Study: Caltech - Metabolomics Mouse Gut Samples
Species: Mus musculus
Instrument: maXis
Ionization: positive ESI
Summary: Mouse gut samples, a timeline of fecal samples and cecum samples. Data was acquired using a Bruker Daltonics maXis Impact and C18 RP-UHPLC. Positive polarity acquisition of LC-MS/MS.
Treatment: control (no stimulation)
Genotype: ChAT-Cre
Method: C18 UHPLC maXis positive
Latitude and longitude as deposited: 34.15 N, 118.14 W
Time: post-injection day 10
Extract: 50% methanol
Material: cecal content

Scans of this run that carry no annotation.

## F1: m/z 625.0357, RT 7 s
{"mz_array": [623.032, 622.029, 558.018, 540.006, 477.990],
 "intensity_array": [18, 100, 3, 11, 5]}

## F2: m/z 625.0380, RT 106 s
{"mz_array": [623.032, 622.029, 558.018, 540.006, 477.991],
 "intensity_array": [19, 100, 4, 13, 4]}

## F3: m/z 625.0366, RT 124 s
{"mz_array": [623.032, 622.029, 558.018, 540.006, 477.990, 475.995],
 "intensity_array": [18, 100, 4, 12, 5, 3]}

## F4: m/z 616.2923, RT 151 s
{"mz_array": [558.014, 540.007, 477.990, 475.990, 455.988, 415.977, 393.970, 373.962, 352.947, 351.961, 331.955, 311.947, 290.928, 289.945, 287.102, 269.930, 217.117, 199.111, 187.108, 186.961, 172.072, 155.044, 116.068],
 "intensity_array": [25, 100, 21, 10, 26, 16, 33, 8, 7, 10, 10, 8, 9, 7, 43, 8, 38, 9, 14, 7, 27, 9, 7]}

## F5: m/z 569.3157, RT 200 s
{"mz_array": [569.316, 245.110, 229.155, 215.138, 213.162, 213.091, 201.122, 199.110, 187.144, 187.073, 185.163, 173.091, 159.080, 136.075, 129.100, 120.080, 110.066, 86.096, 84.080, 70.064],
 "intensity_array": [100, 7, 8, 11, 6, 5, 5, 8, 6, 7, 11, 7, 6, 7, 9, 5, 7, 12, 6, 7]}

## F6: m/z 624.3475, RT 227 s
{"mz_array": [622.029, 558.017, 540.008, 477.990],
 "intensity_array": [100, 4, 11, 5]}

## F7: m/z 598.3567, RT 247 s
{"mz_array": [596.340, 595.338, 594.341, 471.260, 470.257, 469.253, 468.250, 347.184, 346.180, 345.176, 344.172, 343.166],
 "intensity_array": [16, 51, 3, 17, 32, 11, 4, 10, 61, 100, 57, 14]}

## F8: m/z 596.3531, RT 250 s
{"mz_array": [596.351, 594.331, 593.329, 471.265, 470.266, 469.256, 468.246, 347.178, 346.184, 345.180, 344.173, 343.168, 343.111, 166.087, 126.090, 86.097],
 "intensity_array": [25, 15, 22, 19, 91, 13, 17, 3, 16, 70, 100, 41, 3, 5, 5, 5]}

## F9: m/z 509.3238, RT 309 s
{"mz_array": [201.161],
 "intensity_array": [100]}

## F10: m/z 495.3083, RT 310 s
{"mz_array": [495.309, 203.139],
 "intensity_array": [100, 2]}

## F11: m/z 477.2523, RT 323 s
{"mz_array": [467.270, 451.266, 450.262, 449.258, 432.251, 431.247, 414.241, 413.238, 395.223, 187.149],
 "intensity_array": [6, 4, 29, 100, 23, 57, 6, 20, 10, 6]}

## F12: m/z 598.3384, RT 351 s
{"mz_array": [577.300, 547.301, 356.266, 355.262, 209.060, 208.061, 190.050, 163.060, 162.054, 161.132],
 "intensity_array": [12, 5, 14, 33, 5, 73, 46, 6, 100, 5]}

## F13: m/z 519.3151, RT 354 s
{"mz_array": [519.314, 461.308],
 "intensity_array": [100, 13]}

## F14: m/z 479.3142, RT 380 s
{"mz_array": [479.313],
 "intensity_array": [100]}

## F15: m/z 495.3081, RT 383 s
{"mz_array": [495.310, 493.293, 313.278, 184.074],
 "intensity_array": [100, 15, 5, 18]}

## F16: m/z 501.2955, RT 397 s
{"mz_array": [501.298, 446.323, 445.315],
 "intensity_array": [61, 21, 100]}

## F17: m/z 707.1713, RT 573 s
{"mz_array": [707.167, 225.057],
 "intensity_array": [100, 6]}

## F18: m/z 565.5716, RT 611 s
{"mz_array": [563.390, 327.336, 311.315, 310.310, 310.268, 309.325, 300.311, 299.309, 283.281, 282.280, 281.295],
 "intensity_array": [5, 26, 30, 79, 6, 11, 5, 16, 11, 100, 17]}

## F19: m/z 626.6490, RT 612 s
{"mz_array": [625.034, 624.034, 623.030, 622.029, 541.994, 541.009, 540.009, 478.992, 477.985, 476.985, 456.993, 393.970, 353.955, 352.969, 331.954, 290.927, 269.932, 204.975, 190.902],
 "intensity_array": [16, 98, 100, 7, 3, 21, 8, 4, 4, 4, 4, 4, 3, 3, 4, 4, 4, 3, 4]}

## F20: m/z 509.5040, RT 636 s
{"mz_array": [327.339, 311.319, 310.311, 300.307, 299.305, 283.279, 282.279, 281.297, 272.277, 271.277, 256.261, 255.251, 254.250, 253.262, 226.217],
 "intensity_array": [6, 5, 13, 4, 19, 20, 100, 16, 9, 17, 3, 15, 96, 16, 13]}

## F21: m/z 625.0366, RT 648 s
{"mz_array": [623.032, 622.029, 558.016, 540.006, 477.990],
 "intensity_array": [19, 100, 4, 12, 5]}

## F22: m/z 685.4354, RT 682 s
{"mz_array": [685.437, 685.341],
 "intensity_array": [100, 2]}

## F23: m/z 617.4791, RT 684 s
{"mz_array": [615.577, 561.522, 560.522, 559.518, 558.015, 540.006, 477.992, 475.991, 455.987, 413.980, 393.979],
 "intensity_array": [5, 7, 32, 100, 12, 24, 6, 3, 4, 3, 6]}

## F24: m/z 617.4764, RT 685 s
{"mz_array": [615.580, 561.526, 560.521, 559.516, 558.019, 540.006, 477.984, 475.990, 455.999, 415.974, 413.971, 393.974],
 "intensity_array": [5, 6, 44, 100, 4, 24, 6, 5, 7, 6, 3, 5]}

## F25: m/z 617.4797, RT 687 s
{"mz_array": [615.581, 561.525, 560.520, 559.519, 558.014, 540.997, 540.009, 477.984, 475.990, 455.987, 413.978, 393.969, 371.156, 331.959, 245.945, 125.993],
 "intensity_array": [11, 11, 49, 100, 23, 10, 73, 22, 18, 20, 12, 30, 8, 9, 10, 9]}

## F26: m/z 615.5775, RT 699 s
{"mz_array": [615.583, 576.991, 158.964],
 "intensity_array": [100, 3, 4]}

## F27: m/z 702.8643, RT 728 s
{"mz_array": [430.913, 362.926, 294.939, 227.955, 226.952, 158.963, 90.976],
 "intensity_array": [6, 13, 5, 3, 100, 23, 5]}
